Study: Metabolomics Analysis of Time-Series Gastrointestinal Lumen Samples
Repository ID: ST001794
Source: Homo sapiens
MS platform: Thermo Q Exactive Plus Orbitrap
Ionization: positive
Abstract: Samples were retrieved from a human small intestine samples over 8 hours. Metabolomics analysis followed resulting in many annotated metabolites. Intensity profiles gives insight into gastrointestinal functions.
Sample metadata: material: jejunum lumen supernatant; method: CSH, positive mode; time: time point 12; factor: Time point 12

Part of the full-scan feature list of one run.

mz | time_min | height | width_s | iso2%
469.331 | 10.21 | 1.5e5 | 4 | -
321.261 | 10.21 | 1.4e5 | 3 | -
626.351 | 10.22 | 1.2e5 | 8 | -
319.245 | 10.23 | 1.2e5 | 8 | -
142.160 | 10.24 | 1.3e5 | 2 | -
158.035 | 10.26 | 1.4e5 | 12 | -
302.142 | 10.26 | 1.3e5 | 4 | -
131.163 | 10.26 | 1.1e6 | 8 | -
237.077 | 10.26 | 1.8e5 | 25 | -
214.149 | 10.27 | 7.9e5 | 11 | -
214.030 | 10.27 | 4.9e5 | 6 | -
712.554 | 10.27 | 2.5e5 | 5 | -
690.621 | 10.27 | 1.8e5 | 5 | -
1085.855 | 10.27 | 1.5e5 | 5 | -
214.113 | 10.29 | 2.2e5 | 10 | -
196.160 | 10.29 | 1.4e5 | 8 | -
369.352 | 10.29 | 1.7e5 | 3 | -
236.169 | 10.29 | 1.6e5 | 5 | -
1086.858 | 10.29 | 1.3e5 | 5 | -
711.551 | 10.30 | 5.4e5 | 5 | -
214.106 | 10.32 | 5.2e5 | 25 | -
297.263 | 10.32 | 1.7e5 | 20 | -
198.197 | 10.32 | 1.3e5 | 2 | -
422.328 | 10.32 | 1.3e5 | 4 | -
213.229 | 10.34 | 2.1e5 | 9 | -
214.958 | 10.34 | 1.9e5 | 12 | -
196.181 | 10.36 | 1.6e5 | 6 | -
803.547 | 10.37 | 5.8e5 | 11 | 17
217.106 | 10.37 | 2.8e5 | 134 | -
534.454 | 10.37 | 1.4e5 | 4 | -
214.036 | 10.38 | 4.5e5 | 6 | -
319.245 | 10.38 | 1.4e5 | 3 | -
378.299 | 10.38 | 1.4e5 | 2 | -
196.160 | 10.39 | 1.7e5 | 5 | -
566.891 | 10.39 | 1.5e5 | 7 | -
214.068 | 10.39 | 2.4e5 | 14 | -
138.128 | 10.39 | 2.1e5 | 5 | -
214.120 | 10.39 | 1.3e5 | 3 | -
153.139 | 10.40 | 2.7e5 | 26 | -
214.146 | 10.41 | 7.1e5 | 5 | -
214.071 | 10.41 | 3.6e5 | 42 | -
304.262 | 10.41 | 1.6e5 | 11 | -
196.162 | 10.41 | 1.4e5 | 5 | -
214.031 | 10.41 | 6.1e5 | 5 | -
469.331 | 10.44 | 1.3e5 | 11 | -
128.954 | 10.44 | 1.2e5 | 3 | -
214.150 | 10.45 | 7.2e5 | 2 | -
214.116 | 10.48 | 1.5e5 | 5 | -
196.181 | 10.50 | 1.7e5 | 21 | -
711.607 | 10.50 | 2.4e5 | 7 | -
196.160 | 10.50 | 1.6e5 | 11 | -
236.169 | 10.51 | 1.6e5 | 3 | -
214.064 | 10.51 | 1.4e5 | 3 | -
195.187 | 10.54 | 1.7e5 | 4 | -
181.171 | 10.54 | 1.5e5 | 2 | -
160.015 | 10.54 | 1.3e5 | 6 | -
142.004 | 10.54 | 4.0e5 | 25 | -
671.577 | 10.55 | 1.1e6 | 5 | 15
687.551 | 10.55 | 3.4e5 | 6 | -
187.058 | 10.55 | 2.6e5 | 340 | -
1061.855 | 10.55 | 1.3e5 | 5 | -
214.036 | 10.56 | 5.5e5 | 5 | -
291.244 | 10.57 | 1.3e5 | 5 | -
777.640 | 10.59 | 7.2e5 | 5 | -
842.763 | 10.59 | 1.6e5 | 3 | -
1062.858 | 10.59 | 1.5e5 | 5 | -
369.352 | 10.59 | 1.4e5 | 2 | -
666.621 | 10.59 | 1.4e5 | 2 | -
800.715 | 10.60 | 2.0e5 | 4 | -
793.614 | 10.60 | 1.7e5 | 5 | -
773.687 | 10.60 | 1.7e5 | 5 | -
214.120 | 10.60 | 1.4e5 | 6 | -
131.163 | 10.63 | 9.8e5 | 2 | -
135.102 | 10.64 | 7.7e5 | 107 | -
697.592 | 10.64 | 1.8e5 | 5 | -
352.247 | 10.64 | 1.6e5 | 6 | -
214.116 | 10.64 | 1.6e5 | 3 | -
281.268 | 10.64 | 1.4e5 | 15 | -
214.031 | 10.65 | 6.0e5 | 2 | -
214.068 | 10.65 | 2.0e5 | 6 | -
142.004 | 10.66 | 4.4e5 | 5 | -
214.033 | 10.67 | 8.0e5 | 17 | -
723.608 | 10.67 | 1.2e5 | 3 | -
214.064 | 10.68 | 1.7e5 | 7 | -
772.685 | 10.71 | 4.0e5 | 4 | -
369.353 | 10.71 | 2.1e5 | 5 | -
800.715 | 10.71 | 1.6e5 | 4 | -
794.617 | 10.71 | 1.3e5 | 4 | -
843.766 | 10.71 | 1.3e5 | 2 | -
778.644 | 10.72 | 3.8e5 | 4 | -
793.614 | 10.73 | 2.1e5 | 4 | -
210.059 | 10.73 | 1.8e5 | 9 | -
842.763 | 10.73 | 1.6e5 | 4 | -
548.470 | 10.73 | 1.4e5 | 2 | -
725.624 | 10.73 | 1.3e5 | 4 | -
211.194 | 10.74 | 2.3e5 | 63 | -
214.113 | 10.75 | 1.8e5 | 10 | -
200.193 | 10.77 | 1.6e5 | 18 | -
214.148 | 10.78 | 7.9e5 | 10 | -
304.262 | 10.79 | 1.8e5 | 21 | -
